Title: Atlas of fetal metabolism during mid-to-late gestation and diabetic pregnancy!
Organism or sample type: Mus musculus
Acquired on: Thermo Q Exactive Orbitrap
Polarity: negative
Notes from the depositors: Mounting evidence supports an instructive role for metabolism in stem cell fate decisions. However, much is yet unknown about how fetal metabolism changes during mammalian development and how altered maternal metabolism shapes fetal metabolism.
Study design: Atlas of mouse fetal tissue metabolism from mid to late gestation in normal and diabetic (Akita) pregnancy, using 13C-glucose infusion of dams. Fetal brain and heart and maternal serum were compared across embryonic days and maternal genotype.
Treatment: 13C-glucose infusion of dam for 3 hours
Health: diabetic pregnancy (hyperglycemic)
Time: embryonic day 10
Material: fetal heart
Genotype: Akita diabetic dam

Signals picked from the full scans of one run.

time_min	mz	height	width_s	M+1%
5.62	199.070	2.0e5	29	-
5.62	199.008	1.7e5	25	-
5.62	443.106	1.4e5	25	23
5.62	450.979	1.4e5	35	17
5.62	632.172	1.1e5	119	43
5.62	388.081	9.6e4	38	-
5.62	399.050	7.1e4	19	-
5.62	113.034	5.7e4	32	-
5.62	182.930	4.2e4	29	-
5.62	199.077	4.0e4	25	-
5.62	184.952	3.9e4	90	-
5.62	116.084	3.6e4	22	-
5.62	413.046	3.4e4	19	-
5.62	373.101	2.7e4	19	-
5.62	324.052	2.6e4	16	-
5.62	212.092	2.2e4	19	-
5.62	339.199	1.9e4	26	-
5.62	304.012	1.8e4	25	-
5.62	697.290	1.8e4	13	-
5.62	221.081	1.7e4	19	-
5.62	234.081	1.6e4	19	-
5.62	222.015	1.5e4	19	-
5.62	231.087	1.4e4	42	-
5.62	402.107	1.3e4	19	-
5.67	433.122	2.6e5	19	19
5.67	293.997	1.2e5	32	-
5.67	576.162	9.0e4	19	25
5.67	150.041	8.0e4	29	-
5.67	99.007	7.9e4	35	-
5.67	261.012	7.6e4	35	-
5.67	371.974	7.4e4	26	-
5.67	128.070	6.3e4	29	-
5.67	199.044	6.0e4	42	-
5.67	379.992	4.6e4	35	-
5.67	364.984	4.0e4	32	-
5.67	191.028	3.8e4	19	-
5.67	280.068	3.7e4	28	-
5.67	190.948	3.3e4	19	-
5.67	242.103	2.8e4	262	-
5.67	351.071	2.8e4	19	-
5.67	305.001	2.5e4	32	-
5.67	167.053	2.5e4	103	-
5.67	432.106	2.5e4	28	-
5.67	190.071	2.4e4	25	-
5.67	109.005	2.3e4	19	-
5.67	190.987	2.3e4	32	-
5.67	217.015	1.9e4	16	-
5.67	236.173	1.2e4	22	-
5.72	127.075	3.9e4	42	-
5.72	208.027	3.6e4	29	-
5.72	425.106	3.2e4	42	-
5.72	267.051	2.8e4	29	-
5.72	213.001	2.7e4	26	-
5.72	116.075	2.3e4	16	-
5.72	235.121	1.8e4	103	-
5.72	129.023	1.7e4	16	-
5.72	128.979	1.7e4	19	-
5.77	152.995	1.9e5	26	-
5.77	173.056	1.1e5	29	-
5.77	93.044	9.3e4	29	-
5.77	152.533	7.7e4	29	-
5.77	184.967	6.9e4	65	-
5.77	122.966	6.6e4	65	-
5.77	143.045	6.5e4	29	-
5.77	215.055	6.1e4	36	-
5.77	185.056	3.9e4	29	-
5.77	390.981	3.3e4	29	-
5.77	125.096	2.9e4	26	-
5.77	220.082	2.4e4	29	-
5.77	356.091	2.4e4	26	-
5.83	122.974	2.6e5	61	-
5.83	233.077	1.3e5	32	-
5.83	230.010	6.9e4	26	-
5.83	296.073	4.8e4	29	-
5.83	165.076	3.8e4	29	-
5.83	279.098	3.0e4	29	-
5.83	209.078	2.8e4	22	-
5.83	215.047	2.7e4	39	-
5.83	126.002	2.4e4	19	-
5.83	329.087	2.4e4	32	-
5.83	77.013	2.2e4	116	-
5.83	158.081	1.6e4	65	-
5.83	245.066	1.4e4	23	-
5.88	137.985	1.7e5	32	-
5.88	192.087	1.6e5	26	-
5.88	206.046	1.3e5	39	-
5.88	250.036	1.2e5	36	-
5.88	398.100	7.1e4	23	-
5.88	114.068	6.1e4	13	-
5.88	217.071	3.7e4	42	-
5.88	134.972	3.2e4	36	-
5.88	290.029	3.0e4	26	-
5.88	188.938	2.9e4	39	-
5.88	140.977	2.6e4	96	-
5.88	210.043	2.4e4	20	-
5.88	272.018	2.4e4	23	-
5.88	350.040	2.3e4	16	-
5.88	194.939	2.3e4	29	-
5.88	587.205	1.9e4	16	-
5.88	178.025	1.8e4	29	-
5.88	470.008	1.8e4	16	-
5.88	202.071	1.7e4	23	-
5.88	335.901	1.5e4	20	-
5.88	421.168	1.5e4	23	-
5.88	392.167	1.5e4	16	-
5.88	216.098	1.4e4	23	-
5.88	569.163	1.3e4	16	-
5.94	784.149	9.2e4	26	36
5.94	189.076	6.6e4	55	-
5.94	276.931	6.5e4	39	-
5.94	114.041	5.5e4	26	-
5.94	288.021	5.3e4	20	-
5.94	336.898	5.3e4	33	-
5.94	151.025	5.0e4	32	-
5.94	154.047	4.5e4	20	-
5.94	374.102	4.3e4	36	-
5.94	298.913	4.2e4	32	-
5.94	238.030	3.6e4	16	-
5.94	172.046	3.4e4	20	-
5.94	251.101	3.2e4	16	-
5.94	391.571	2.8e4	23	-
5.94	188.023	2.7e4	16	-
5.94	303.099	2.2e4	13	-
5.94	355.097	2.1e4	16	-
5.94	226.071	2.0e4	23	-
5.94	115.052	2.0e4	16	-
5.94	166.956	2.0e4	55	-
5.94	257.924	1.8e4	23	-
5.94	455.096	1.7e4	13	-
5.94	266.010	1.5e4	16	-
5.94	260.013	1.5e4	13	-
5.99	140.985	1.7e5	68	-
5.99	168.077	1.6e5	26	-
5.99	235.953	7.7e4	29	-
5.99	154.946	7.1e4	49	-
5.99	187.108	6.1e4	26	-
5.99	343.063	3.6e4	39	-
5.99	108.028	3.2e4	20	-
5.99	406.901	2.7e4	29	-
5.99	214.071	2.4e4	42	-
5.99	138.940	1.7e4	26	-
5.99	275.935	1.7e4	13	-
6.05	282.084	1.0e5	26	-
6.05	420.144	9.5e4	33	18
6.05	143.034	6.8e4	58	-
6.05	114.068	6.3e4	16	-
6.05	413.135	5.8e4	20	-
6.05	177.040	5.5e4	49	-
6.05	171.076	5.3e4	36	-
6.05	173.957	5.0e4	49	-
6.05	175.072	4.6e4	26	-
6.05	139.006	4.1e4	64	-
6.05	114.087	3.9e4	23	-
6.05	174.954	3.8e4	52	-
6.05	193.050	3.7e4	36	-
6.05	208.934	3.0e4	20	-
6.05	411.089	2.9e4	23	-
6.05	304.981	2.9e4	13	-
6.05	226.038	2.7e4	20	-
6.05	298.060	2.5e4	46	-
6.05	196.028	2.4e4	23	-
6.05	114.022	2.3e4	23	-
6.05	206.066	2.3e4	23	-
6.05	333.012	2.2e4	13	-
6.05	342.119	2.1e4	29	-
6.05	404.112	2.1e4	23	-
6.05	143.011	2.0e4	125	-
6.05	195.029	1.9e4	16	-
6.05	114.060	1.8e4	13	-
6.05	253.019	1.6e4	13	-
6.05	136.990	1.5e4	23	-
6.05	148.060	1.5e4	39	-
6.10	391.154	2.6e5	23	16
6.10	128.009	2.5e5	26	-
6.10	151.060	2.2e5	26	9
6.10	170.996	2.1e5	178	-
6.10	354.031	2.0e5	20	13
6.10	383.122	1.7e5	17	22
6.10	212.023	1.4e5	20	-
6.10	131.045	8.2e4	26	-
6.10	215.092	7.1e4	33	-
6.10	152.020	6.8e4	26	-
6.10	242.040	6.5e4	20	-
6.10	154.024	6.5e4	33	-
6.10	300.039	6.3e4	55	-
6.10	192.050	6.2e4	26	-
6.10	137.026	5.3e4	350	-
6.10	114.042	4.5e4	16	-
6.10	200.022	4.1e4	20	-
6.10	218.022	2.9e4	23	-
6.10	194.905	2.7e4	46	-
6.10	163.014	2.3e4	39	-
6.10	236.024	2.2e4	17	-
6.10	305.011	2.1e4	17	-
6.10	310.129	2.0e4	39	-
6.10	258.182	2.0e4	36	-
6.10	203.020	2.0e4	16	-
6.10	180.033	1.9e4	58	-
6.10	166.032	1.9e4	33	-
6.10	233.102	1.8e4	30	-
6.10	245.103	1.7e4	39	-
6.10	141.066	1.7e4	16	-
6.10	206.020	1.7e4	23	-
6.10	215.103	1.5e4	13	-
6.10	116.906	1.2e4	39	-
6.16	270.065	2.0e5	26	-
6.16	88.039	8.6e4	26	-
6.16	185.081	6.7e4	33	-
6.16	224.040	5.9e4	20	-
6.16	302.017	5.8e4	23	-
6.16	205.082	3.2e4	26	-
6.16	163.039	2.0e4	20	-
6.16	244.118	1.9e4	77	-
6.16	141.091	1.8e4	33	-
6.16	94.982	1.8e4	49	-
6.16	358.107	1.8e4	20	-
6.16	246.109	1.5e4	16	-
6.16	386.181	1.3e4	52	-
6.21	341.171	2.9e5	23	15
6.21	252.108	2.4e5	20	-
6.21	229.047	1.6e5	23	9
6.21	132.029	1.3e5	43	-
6.21	363.153	7.7e4	23	-
6.21	336.060	6.7e4	23	-
6.21	159.076	4.8e4	23	-
6.21	166.017	4.1e4	55	-
6.21	277.086	3.9e4	23	-
6.21	304.080	3.6e4	23	-
6.21	552.259	3.3e4	16	-
6.21	162.022	3.1e4	20	-
6.21	174.076	2.6e4	62	-
6.21	243.087	2.3e4	202	-
6.21	326.062	2.2e4	16	-
6.21	361.055	2.1e4	16	-
6.21	323.098	1.9e4	20	-
6.21	247.082	1.8e4	30	-
6.21	140.001	1.8e4	16	-
6.26	155.020	1.1e5	23	-
6.26	264.089	9.9e4	20	-
6.26	203.103	7.9e4	26	-
6.26	160.097	7.3e4	26	-
6.26	502.276	5.3e4	16	-
6.26	145.061	4.9e4	26	-
6.26	348.086	4.8e4	23	-
6.26	417.151	4.4e4	19	-
6.26	199.108	4.2e4	23	-
6.26	339.191	3.8e4	16	-
6.26	154.013	3.8e4	39	-
6.26	206.102	3.4e4	23	-
6.26	204.087	3.3e4	33	-
6.26	201.087	3.0e4	26	-
6.26	198.076	2.9e4	29	-
6.26	295.084	2.9e4	13	-
6.26	263.093	2.7e4	13	-
6.26	254.089	2.3e4	16	-
6.26	216.087	2.2e4	36	-
6.26	304.101	2.1e4	19	-
6.26	167.996	2.0e4	36	-
6.26	114.018	1.9e4	128	-
6.26	241.094	1.6e4	13	-
6.31	220.118	1.7e5	26	-
6.31	141.016	1.7e5	29	-
6.31	262.129	1.5e5	19	-
6.31	73.028	1.5e5	26	-
6.31	327.159	1.3e5	26	-
6.31	158.117	1.1e5	26	-
6.31	182.955	1.1e5	194	-
6.31	185.006	1.1e5	29	-
6.31	96.976	8.8e4	237	-
6.31	99.044	8.2e4	26	-
6.31	225.037	7.6e4	19	-
6.31	289.069	5.9e4	26	-
6.31	383.203	5.8e4	19	-
6.31	146.081	5.6e4	26	-
6.31	205.071	5.0e4	26	-
6.31	182.930	4.8e4	46	-
6.31	224.999	4.3e4	29	-
6.31	544.308	4.0e4	13	-
6.31	178.108	3.7e4	23	-
6.31	162.040	3.2e4	42	-
6.31	381.223	2.6e4	16	-
6.31	184.969	2.5e4	49	-
6.31	325.143	2.2e4	39	-
6.31	308.115	2.0e4	13	-
6.31	169.049	2.0e4	23	-
6.31	130.013	2.0e4	19	-
6.31	256.085	2.0e4	19	-
6.31	160.948	1.9e4	55	-
6.31	175.023	1.9e4	23	-
6.31	86.023	1.8e4	55	-
6.31	122.023	1.7e4	23	-
6.31	263.077	1.7e4	23	-
6.31	200.980	1.7e4	16	-
6.31	193.071	1.5e4	19	-
6.31	176.056	1.5e4	16	-
6.37	171.999	8.9e4	23	-
6.37	155.993	8.6e4	39	-
6.37	203.092	6.8e4	23	-
6.37	338.003	5.4e4	16	-
6.37	159.040	5.4e4	19	-
6.37	243.027	5.1e4	23	-
6.37	83.013	4.7e4	29	-
6.37	290.068	4.7e4	26	-
6.37	344.101	4.3e4	16	-
6.37	401.123	4.2e4	13	-
6.37	347.058	3.8e4	19	-
6.37	547.207	3.6e4	23	-
6.37	97.026	2.4e4	19	-
6.37	224.056	2.3e4	26	-
6.37	174.991	2.1e4	19	-
6.37	417.189	2.0e4	16	-
6.37	144.102	1.9e4	13	-
6.43	236.077	1.4e5	23	-
6.43	182.936	1.2e5	29	-
6.43	245.114	9.5e4	39	-
6.43	113.023	8.1e4	26	-
6.43	283.029	5.8e4	26	-
6.43	211.039	4.1e4	29	-
6.43	182.946	3.9e4	36	-
6.43	88.003	3.7e4	26	-
6.43	160.024	3.0e4	75	-
6.43	195.074	2.5e4	19	-
6.43	175.060	2.4e4	46	-
6.43	420.025	2.2e4	19	-
6.43	246.981	2.1e4	16	-
6.43	166.065	1.5e4	68	-
6.43	160.060	1.4e4	42	-
6.43	290.087	1.4e4	16	-
6.48	190.014	2.2e5	26	-
6.48	111.019	1.7e5	26	-
6.48	182.956	1.1e5	125	-
6.48	361.006	5.7e4	23	-
6.48	383.114	5.4e4	20	-
6.48	299.073	4.9e4	26	-
6.48	343.087	4.9e4	16	-
6.48	400.109	4.7e4	16	-
6.48	116.927	4.3e4	49	-
6.48	242.051	3.5e4	19	-
6.48	384.084	2.5e4	13	-
6.48	370.098	2.2e4	13	-
6.48	253.092	1.9e4	20	-
6.48	217.108	1.8e4	22	-
6.53	372.114	2.3e5	23	14
6.53	315.093	2.2e5	23	27
6.53	102.055	1.7e5	29	-
6.53	135.071	6.7e4	39	-
6.53	358.126	5.7e4	19	-
6.53	321.113	3.4e4	16	-
6.53	182.980	3.4e4	52	-
6.53	317.066	3.3e4	19	-
6.53	156.942	3.0e4	29	-
6.53	191.055	2.8e4	26	-
6.53	86.036	2.6e4	13	-
6.53	329.099	2.1e4	13	-
6.53	207.050	1.7e4	49	-
6.53	134.972	1.6e4	13	-
6.53	275.935	1.3e4	13	-
6.58	334.991	2.0e5	29	13
6.58	323.078	1.6e5	19	18
6.58	137.033	1.4e5	32	-
6.58	219.003	9.2e4	16	-
6.58	157.010	7.9e4	13	-
6.58	267.025	7.4e4	13	-
6.58	333.995	5.4e4	26	-
6.58	303.058	5.3e4	16	-
6.58	322.082	4.7e4	16	-
6.58	315.984	3.7e4	26	-
6.58	386.972	3.6e4	13	-
6.58	78.957	3.1e4	16	-
6.58	394.957	3.1e4	13	-
6.58	296.135	3.0e4	26	-
6.58	207.029	2.8e4	26	-
6.58	377.085	2.6e4	26	-
6.58	133.017	2.6e4	192	-
6.58	284.099	2.1e4	16	-
6.58	125.899	1.8e4	55	-
6.58	85.003	1.6e4	140	-
6.58	140.964	1.4e4	16	-
6.64	239.003	1.8e5	32	-
6.64	316.980	1.6e5	26	-
6.64	211.000	1.5e5	19	-
6.64	271.067	1.2e5	16	-
6.64	135.023	1.0e5	39	-
6.64	135.024	1.0e5	32	-
6.64	278.056	8.0e4	16	-
6.64	408.109	7.0e4	19	-
6.64	293.049	6.8e4	13	-
6.64	135.047	6.5e4	22	-
6.64	346.117	6.1e4	16	-
6.64	323.128	2.8e4	13	-
6.64	412.968	1.7e4	13	-
6.70	167.020	2.0e5	26	-
6.70	317.108	1.5e5	23	-
6.70	192.987	1.5e5	16	-
6.70	187.091	1.4e5	26	-
6.70	178.071	8.7e4	29	-
6.70	324.098	8.2e4	16	-
6.70	316.003	7.8e4	16	-
6.70	140.918	7.3e4	16	-
6.70	318.001	7.2e4	16	-
